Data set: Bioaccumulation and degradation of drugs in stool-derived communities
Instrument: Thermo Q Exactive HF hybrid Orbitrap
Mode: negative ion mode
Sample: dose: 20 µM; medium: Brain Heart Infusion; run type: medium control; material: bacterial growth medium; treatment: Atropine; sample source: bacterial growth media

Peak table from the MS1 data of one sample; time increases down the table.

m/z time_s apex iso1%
159.066 36 6.0e5 -
279.109 36 5.0e5 -
174.059 36 4.0e5 -
207.051 36 3.3e5 -
198.077 36 3.2e5 -
199.072 36 3.1e5 -
451.293 36 2.8e5 -
250.942 36 2.5e5 -
147.044 36 2.4e5 -
184.043 36 2.0e5 -
274.093 36 1.9e5 -
278.103 36 1.6e5 -
341.111 36 1.6e5 -
249.007 36 1.5e5 -
71.049 36 1.4e5 -
227.092 36 1.4e5 -
260.970 36 1.2e6 -
229.033 36 9.6e5 -
323.098 36 6.9e5 -
303.156 36 3.9e5 -
295.085 36 3.6e5 -
301.974 36 3.2e5 -
377.018 36 3.1e5 -
333.028 36 2.7e5 -
127.000 36 2.5e5 -
108.045 36 2.4e5 -
199.978 36 2.2e5 -
301.091 36 2.0e5 -
216.124 36 1.9e5 -
345.081 36 1.8e5 -
176.046 36 1.3e5 -
186.023 37 1.3e6 8
257.114 37 8.2e5 -
220.098 37 7.3e5 -
78.985 37 3.7e5 -
128.071 37 2.5e5 -
244.029 37 2.5e5 -
283.166 37 2.3e5 -
286.091 37 2.0e5 -
175.097 37 1.8e5 -
297.083 37 1.6e5 -
182.082 37 1.4e5 -
331.178 37 1.3e5 -
257.151 37 1.2e6 -
305.114 37 1.1e6 21
142.032 37 1.1e6 -
202.964 37 5.2e5 -
228.033 37 4.9e5 -
180.981 37 4.8e5 -
206.997 37 3.4e5 -
245.096 37 2.3e5 -
241.029 37 2.2e5 -
240.086 37 2.1e5 -
180.030 37 2.1e5 -
185.962 37 2.1e5 -
339.156 37 2.0e5 -
123.019 37 1.7e5 -
224.056 37 1.6e5 -
227.104 37 1.6e5 -
371.144 37 1.5e5 -
228.070 37 1.5e5 -
220.081 37 1.3e5 -
171.027 38 4.5e5 -
212.038 38 1.9e5 -
264.018 38 1.8e5 -
209.082 38 1.4e5 -
125.024 38 4.6e5 -
197.889 38 1.3e5 -
111.957 38 1.3e5 -
144.045 38 6.9e5 -
445.194 38 2.0e5 -
318.028 38 1.9e5 -
185.865 38 1.7e5 -
366.134 38 1.3e5 -
345.203 38 1.3e5 -
139.051 39 7.9e5 -
191.855 39 2.9e5 -
349.137 39 2.6e5 -
257.076 39 2.3e5 -
276.088 39 1.4e5 -
274.986 39 1.3e5 -
334.162 39 5.0e5 -
235.093 39 3.7e5 -
352.009 39 2.8e5 -
394.141 39 1.9e5 -
334.126 39 1.5e5 -
320.146 40 1.4e6 -
411.131 40 3.9e5 25
178.965 40 3.2e5 -
110.978 40 2.0e5 -
293.097 40 1.8e5 -
258.154 40 1.6e5 -
95.934 40 1.6e5 -
129.975 40 1.5e5 -
369.116 40 1.4e5 -
348.135 40 1.3e5 -
263.850 40 3.5e5 -
103.919 40 2.6e5 -
143.864 40 2.0e5 -
139.039 40 1.7e5 -
265.847 40 1.5e5 -
188.092 40 1.4e5 -
188.894 40 1.4e5 -
325.104 40 1.3e5 -
131.034 41 1.2e6 -
145.050 41 1.0e6 6
112.953 41 7.6e5 -
366.152 41 3.9e5 -
112.971 41 1.7e5 -
208.856 41 1.5e5 -
364.173 41 1.3e5 -
248.922 41 1.1e6 -
290.869 41 7.5e5 -
207.918 41 5.5e5 -
195.935 41 5.3e5 -
306.131 41 4.5e5 -
170.884 41 3.2e5 -
255.822 41 3.1e5 -
204.070 41 2.7e5 -
213.916 41 2.5e5 -
141.055 41 2.0e5 -
259.816 41 1.3e5 -
168.886 41 1.0e6 -
212.884 41 6.5e5 -
264.088 41 6.0e5 15
224.909 41 5.4e5 -
102.985 41 5.3e5 -
186.897 41 3.8e5 -
141.867 41 3.0e5 -
240.902 41 2.7e5 -
257.819 41 2.6e5 -
308.966 41 1.5e5 -
249.922 41 1.4e5 -
204.932 41 1.4e5 -
124.040 42 1.3e6 8
122.893 42 3.7e5 -
292.896 42 3.3e5 -
121.076 42 2.7e5 -
195.953 42 2.6e5 -
103.919 42 2.5e5 -
60.474 42 1.6e5 -
60.475 42 1.4e5 -
149.912 42 1.4e5 -
111.008 42 1.3e5 -
149.027 42 1.0e6 -
239.904 42 1.0e6 -
114.055 42 9.1e5 -
337.993 42 4.5e5 -
162.939 42 2.4e5 -
163.928 42 2.3e5 -
184.007 42 2.2e5 -
325.140 42 2.0e5 -
368.146 42 1.9e5 -
140.071 42 1.4e5 -
239.067 43 1.2e6 11
388.136 43 2.3e5 -
315.099 43 1.6e5 -
140.017 43 1.5e5 -
231.943 43 1.4e5 -
222.830 43 1.4e5 -
226.070 43 1.3e5 -
265.104 43 9.1e5 -
375.189 43 7.5e5 19
320.110 43 4.4e5 -
232.028 43 3.6e5 -
153.019 43 3.5e5 -
221.077 43 3.4e5 -
272.093 43 3.2e5 -
245.895 43 2.9e5 -
286.120 43 2.7e5 -
351.918 43 1.9e5 -
316.102 43 1.9e5 -
290.009 43 1.8e5 -
272.075 43 1.7e5 -
197.808 43 1.6e5 -
364.136 43 1.6e5 -
207.062 43 1.3e5 -
590.247 43 1.3e5 -
168.041 43 5.4e5 -
405.199 43 3.3e5 -
269.078 43 3.0e5 -
102.055 43 2.1e5 -
404.105 43 2.0e5 -
224.827 43 1.9e5 -
362.157 43 1.9e5 -
243.060 43 1.7e5 -
171.946 43 1.7e5 -
360.142 43 1.6e5 -
253.047 43 1.5e5 -
129.081 43 1.5e5 -
195.811 43 1.4e5 -
419.215 43 1.3e5 -
187.042 44 1.3e6 -
128.017 44 8.1e5 -
190.050 44 6.3e5 -
186.045 44 3.4e5 -
349.115 44 3.1e5 28
126.055 44 2.6e5 -
278.068 44 2.4e5 -
179.001 44 2.2e5 -
